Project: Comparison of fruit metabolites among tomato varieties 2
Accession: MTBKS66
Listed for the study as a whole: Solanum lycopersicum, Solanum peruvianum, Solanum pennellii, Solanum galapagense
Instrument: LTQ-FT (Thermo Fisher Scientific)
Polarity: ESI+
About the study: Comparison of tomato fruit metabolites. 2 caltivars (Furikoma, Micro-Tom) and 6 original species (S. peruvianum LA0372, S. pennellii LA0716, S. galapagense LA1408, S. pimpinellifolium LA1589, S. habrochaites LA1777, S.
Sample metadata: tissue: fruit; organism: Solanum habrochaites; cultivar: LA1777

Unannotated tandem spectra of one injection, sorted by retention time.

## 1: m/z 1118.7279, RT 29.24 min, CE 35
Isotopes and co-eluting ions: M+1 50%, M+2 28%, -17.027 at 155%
486.606	1124
600.364	4838
932.663	3816
1030.533	9999

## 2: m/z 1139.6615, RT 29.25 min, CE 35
1010.512	507
1053.668	257
1081.491	9999
1082.586	448
1111.556	290
1121.559	4167

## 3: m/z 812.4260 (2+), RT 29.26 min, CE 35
308.192	421
666.178	648
666.836	737
667.467	1289
680.539	4096
681.410	4494
723.159	826
723.955	1666
728.266	462
729.102	638
737.172	7997
737.992	9999
738.951	360
789.443	3152
794.319	537
794.941	1312
802.874	459
803.489	245
995.490	334
996.438	292
1065.544	295
1066.436	592
1067.434	543
1068.426	556
1164.418	319
1165.472	1131
1166.500	1554
1167.473	1551
1168.589	295
1222.456	338
1223.643	655
1224.573	783
1225.569	238

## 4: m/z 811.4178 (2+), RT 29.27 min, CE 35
308.276	292
666.200	1369
667.093	495
680.250	5439
681.170	1235
722.848	1333
723.458	331
727.785	337
728.491	492
736.788	9999
737.476	3142
788.260	1849
788.987	889
793.484	895
794.215	419
802.202	352
994.344	259
995.359	421
1065.373	406
1066.481	814
1164.594	924
1165.510	1789
1166.558	465
1221.679	460
1222.557	751

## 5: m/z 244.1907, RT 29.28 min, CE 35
226.177	9999

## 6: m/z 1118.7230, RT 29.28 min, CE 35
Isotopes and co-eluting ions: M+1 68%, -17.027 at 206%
454.237	6874
700.629	1909
719.349	4079
761.573	1304
808.177	4772
874.738	8627
891.759	1479
940.362	1429
1020.236	3430
1064.308	1960
1082.548	6816
1086.519	7675
1090.517	4087
1100.575	9999

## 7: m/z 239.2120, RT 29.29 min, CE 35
97.135	311
101.059	409
105.141	842
133.082	5512
138.142	308
147.053	1136
151.151	1637
161.121	455
167.073	2026
168.159	1160
175.225	1795
179.099	340
183.072	1330
193.120	2656
198.071	1006
199.230	386
203.177	3457
204.047	2254
207.177	3008
208.157	6459
210.103	337
211.104	4336
218.910	1251
221.162	9999

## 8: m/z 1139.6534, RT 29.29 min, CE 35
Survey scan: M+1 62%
1010.483	420
1053.453	267
1081.502	9999
1082.596	299
1111.649	258
1121.542	3645

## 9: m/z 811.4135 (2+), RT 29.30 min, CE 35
308.198	272
666.226	1374
667.044	246
671.568	255
680.260	4663
681.036	1182
722.773	1214
723.546	355
728.189	583
736.782	9999
737.452	3125
788.524	2573
793.725	855
802.208	415
994.417	311
995.505	433
1065.375	439
1066.498	690
1067.488	219
1164.490	933
1165.497	2103
1166.605	611
1221.371	286
1222.486	839
1223.638	274

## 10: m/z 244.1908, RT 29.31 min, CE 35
180.107	269
202.024	1078
216.108	292
226.197	9999

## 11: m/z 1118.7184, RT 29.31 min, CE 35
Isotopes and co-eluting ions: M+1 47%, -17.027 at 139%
600.228	5766
778.417	1639
791.122	7807
896.623	1876
946.291	2197
948.853	4421
956.632	4838
986.455	1449
1035.261	4597
1056.427	4079
1063.984	9999
1100.386	8510
1101.122	9452

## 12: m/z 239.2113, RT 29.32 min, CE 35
95.121	379
113.091	244
123.123	208
125.079	201
131.077	482
133.163	2846
139.034	1111
143.136	948
151.008	308
155.172	1113
168.064	475
170.066	524
175.142	845
175.968	785
177.195	425
180.977	1445
194.953	351
197.209	943
198.123	2619
203.212	2463
204.154	756
206.208	208
207.022	645
208.222	4655
219.143	690
221.225	9999
222.131	394
230.100	1203

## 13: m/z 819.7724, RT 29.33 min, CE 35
308.236	374
407.433	393
472.714	625
572.427	380
573.522	385
666.263	1047
666.888	782
667.521	814
672.062	684
675.041	352
680.217	4724
681.065	4733
682.222	386
688.032	752
688.942	858
722.596	853
723.404	600
724.052	668
736.560	2417
737.243	5937
738.094	1213
745.174	3071
764.627	647
777.624	820
778.495	5790
779.417	1865
787.146	9999
787.923	1930
796.849	634
798.472	433
801.243	680
802.039	2065
808.363	638
809.408	518
810.271	1026
811.035	919

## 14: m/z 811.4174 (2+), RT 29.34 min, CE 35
308.195	243
666.281	1407
667.051	214
680.261	5014
680.987	1629
722.937	1401
727.750	400
728.403	234
736.785	9999
737.488	3564
780.171	217
788.442	2597
789.451	233
793.275	662
793.969	950
801.958	525
994.508	330
995.442	393
1065.431	218
1066.439	768
1067.416	290
1164.501	839
1165.545	1804
1166.620	739
1221.731	412
1222.527	683
1223.477	276
1359.528	234

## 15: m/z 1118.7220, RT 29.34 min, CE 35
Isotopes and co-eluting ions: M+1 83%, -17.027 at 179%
536.390	1587
703.359	1675
716.030	1693
717.309	629
866.397	1398
937.298	6469
940.627	9999
1044.434	2015

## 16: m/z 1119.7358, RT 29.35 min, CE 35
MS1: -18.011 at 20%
745.436	2861
763.413	3130
795.395	5551
903.729	7138
904.813	4816
936.175	3156
1070.452	4948
1101.582	9999

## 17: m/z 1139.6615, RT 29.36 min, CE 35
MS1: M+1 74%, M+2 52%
1010.492	421
1053.495	283
1081.505	9999
1082.619	385
1111.615	278
1121.577	4123

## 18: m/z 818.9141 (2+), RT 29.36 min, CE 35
455.276	386
472.194	773
571.314	347
642.417	438
665.975	2015
666.875	384
674.079	487
679.801	3361
680.527	2658
687.767	679
688.651	524
722.632	1207
727.744	616
736.498	6142
737.486	810
744.462	1179
777.770	3471
778.527	2184
786.601	9999
787.482	1618
796.331	379
800.963	2379
801.817	1077
802.458	342
808.343	528
994.475	410
995.533	377
1065.346	1388
1066.432	1001
1164.532	4265
1165.492	1998
1166.453	801
1221.418	978
1222.555	631
1358.595	824
1359.662	520

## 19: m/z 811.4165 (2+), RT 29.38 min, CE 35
538.347	254
657.789	200
666.224	1148
666.968	354
680.246	4567
680.996	1514
722.851	1362
723.641	436
728.109	570
736.768	9999
737.498	2995
788.498	2376
789.385	249
793.694	1207
802.105	410
994.378	229
995.478	463
1065.445	468
1066.443	854
1067.482	297
1164.423	867
1165.497	1800
1166.544	481
1221.454	327
1222.544	883
1223.539	249

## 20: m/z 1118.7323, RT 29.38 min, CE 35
618.286	3359
664.361	2491
938.458	5512
966.383	2380
974.655	9999
1101.338	4650

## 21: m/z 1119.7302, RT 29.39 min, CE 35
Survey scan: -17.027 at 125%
587.019	9999
649.387	5097
848.322	2369
917.523	8393
930.159	8217
957.266	2917
991.259	7509
1101.835	1990

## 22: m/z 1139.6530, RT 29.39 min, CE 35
1010.562	343
1053.695	303
1081.529	9999
1082.494	515
1111.700	278
1121.572	3991
1122.649	220

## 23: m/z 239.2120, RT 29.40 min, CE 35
89.045	1261
106.870	479
123.042	933
124.036	220
127.094	722
131.068	801
133.156	1263
139.130	254
151.053	1844
166.163	577
174.887	242
175.958	286
185.054	1240
189.177	1965
193.092	668
194.959	492
198.008	1191
202.959	2314
204.128	702
208.071	5151
211.183	2127
212.151	1521
221.136	9999
222.278	1094
237.105	247

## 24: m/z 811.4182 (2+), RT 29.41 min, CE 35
308.173	252
456.228	273
666.153	1179
666.888	374
680.281	4231
681.055	1016
722.782	1103
723.401	362
728.109	709
736.918	9999
737.895	532
788.524	1874
793.231	491
793.885	535
802.402	353
994.435	237
995.449	311
1065.388	258
1066.485	580
1067.586	240
1164.475	787
1165.497	1633
1166.529	465
1221.419	245
1222.495	663

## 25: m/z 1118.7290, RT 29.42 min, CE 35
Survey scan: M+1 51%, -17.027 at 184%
784.475	2539
833.512	9999
920.809	4526
938.385	8168
1060.557	7690
1100.179	3076

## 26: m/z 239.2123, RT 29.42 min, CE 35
96.018	297
99.132	665
104.924	676
107.069	267
127.118	272
133.111	2585
133.978	372
135.946	734
150.902	1426
155.107	266
156.962	280
159.180	413
164.983	285
167.216	512
176.197	301
177.205	1113
179.227	2700
185.024	301
193.039	1164
195.215	628
196.855	834
197.903	1415
202.096	1263
203.024	2301
203.960	1202
208.228	3630
211.043	3545
212.027	269
216.107	910
221.171	9999
222.092	1171
229.849	1432

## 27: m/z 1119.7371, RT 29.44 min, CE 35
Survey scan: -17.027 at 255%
413.293	3264
658.530	3034
752.156	2842
757.363	2912
795.285	4470
914.232	1504
939.546	5961
957.535	3808
991.566	1521
994.509	2724
1041.509	4589
1053.594	9999
1062.405	2005
1069.401	5893
1083.222	1877

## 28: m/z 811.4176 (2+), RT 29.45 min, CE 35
308.259	277
439.186	270
456.349	283
665.696	246
666.500	1362
679.925	1993
680.529	4792
681.414	482
723.002	1340
728.063	542
729.013	203
736.795	9999
737.478	3867
788.459	2885
789.296	229
793.648	1203
794.447	409
801.787	242
994.413	234
995.457	284
1065.382	516
1066.398	748
1067.447	253
1164.490	1244
1165.491	1972
1166.518	499
1221.794	270
1222.638	751
1223.605	317

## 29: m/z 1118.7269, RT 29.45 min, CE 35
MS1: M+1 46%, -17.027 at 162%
610.407	6078
615.396	1220
748.405	1077
763.558	1632
787.219	9999
808.112	1698
864.161	5468
1020.459	1717
1048.729	1255
1088.480	8085
1100.502	6015

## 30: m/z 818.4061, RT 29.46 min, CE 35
308.254	282
455.148	426
472.146	554
571.290	655
642.375	463
665.987	944
671.395	214
672.065	230
678.911	283
679.938	3012
680.653	429
687.921	995
713.972	230
722.582	1229
727.564	597
736.297	4272
736.977	2551
744.379	1160
745.140	336
764.493	320
777.818	4462
778.491	1572
786.630	9999
795.812	323
801.021	1694
801.953	324
808.343	467
809.416	441

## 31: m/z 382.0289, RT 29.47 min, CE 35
313.953	9999

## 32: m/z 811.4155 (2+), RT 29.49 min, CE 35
308.263	217
666.270	1468
666.940	446
680.422	6679
681.486	404
722.494	255
723.109	1128
728.126	631
736.790	9999
737.525	2676
788.523	2154
793.520	611
794.215	413
802.073	475
994.377	307
995.574	347
1065.416	325
1066.491	690
1067.462	221
1164.542	965
1165.567	1509
1166.523	645
1221.684	435
1222.536	783
1223.520	314

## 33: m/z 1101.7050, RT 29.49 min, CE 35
339.236	762
340.299	370
372.234	294
485.238	1963
486.282	1720
487.306	649
504.317	463
505.245	355
514.387	402
515.296	379
536.135	561
607.271	922
608.295	1111
620.160	284
632.389	454
633.212	715
647.437	2214
648.292	2663
665.264	8622
666.298	9999
713.383	335
745.439	270
746.819	394
834.534	438
835.339	506
860.500	501
874.449	614
876.397	695
891.563	826
892.422	924
893.360	1268
971.153	627
989.380	1308
1044.326	4135
1074.523	520
1084.540	4909

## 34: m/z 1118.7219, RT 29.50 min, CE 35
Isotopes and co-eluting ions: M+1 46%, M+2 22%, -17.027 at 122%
356.916	1662
648.530	3022
982.286	3842
1012.149	4274
1064.652	3352
1100.265	9999

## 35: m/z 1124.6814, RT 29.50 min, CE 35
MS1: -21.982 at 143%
864.514	202
995.570	759
1038.639	420
1065.701	1655
1066.612	9999
1067.671	436
1096.661	335
1106.047	513
1106.676	2355

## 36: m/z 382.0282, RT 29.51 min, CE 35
313.965	9999

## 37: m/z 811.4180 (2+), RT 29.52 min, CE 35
666.283	1261
667.059	232
679.898	1285
680.522	3698
681.460	360
722.990	1374
727.752	285
728.474	413
736.906	9999
737.902	364
788.545	1809
793.268	275
794.154	760
802.286	387
995.437	383
1065.442	263
1066.486	749
1164.595	805
1165.591	1438
1166.575	398
1221.483	226
1222.550	831
1223.614	210

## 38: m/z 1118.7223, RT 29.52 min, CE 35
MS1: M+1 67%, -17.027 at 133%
600.556	5341
644.634	3569
938.514	7836
990.432	9999
1006.882	4257
1063.675	4694
1084.484	9970

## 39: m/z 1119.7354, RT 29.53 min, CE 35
429.351	9999
564.930	1127
610.087	1256
795.864	4440
801.387	9315
910.557	5986
921.234	9408
927.405	2033
939.647	1878
957.529	1976
974.453	2756
1061.755	8520

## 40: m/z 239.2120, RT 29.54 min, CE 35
71.035	358
95.063	477
109.122	340
121.115	441
133.166	2788
136.987	315
142.938	324
147.044	315
163.154	296
193.170	278
194.928	290
197.088	218
198.031	240
203.161	1521
204.214	334
207.024	981
208.123	5634
210.805	1346
221.047	9999
222.238	230
228.985	261
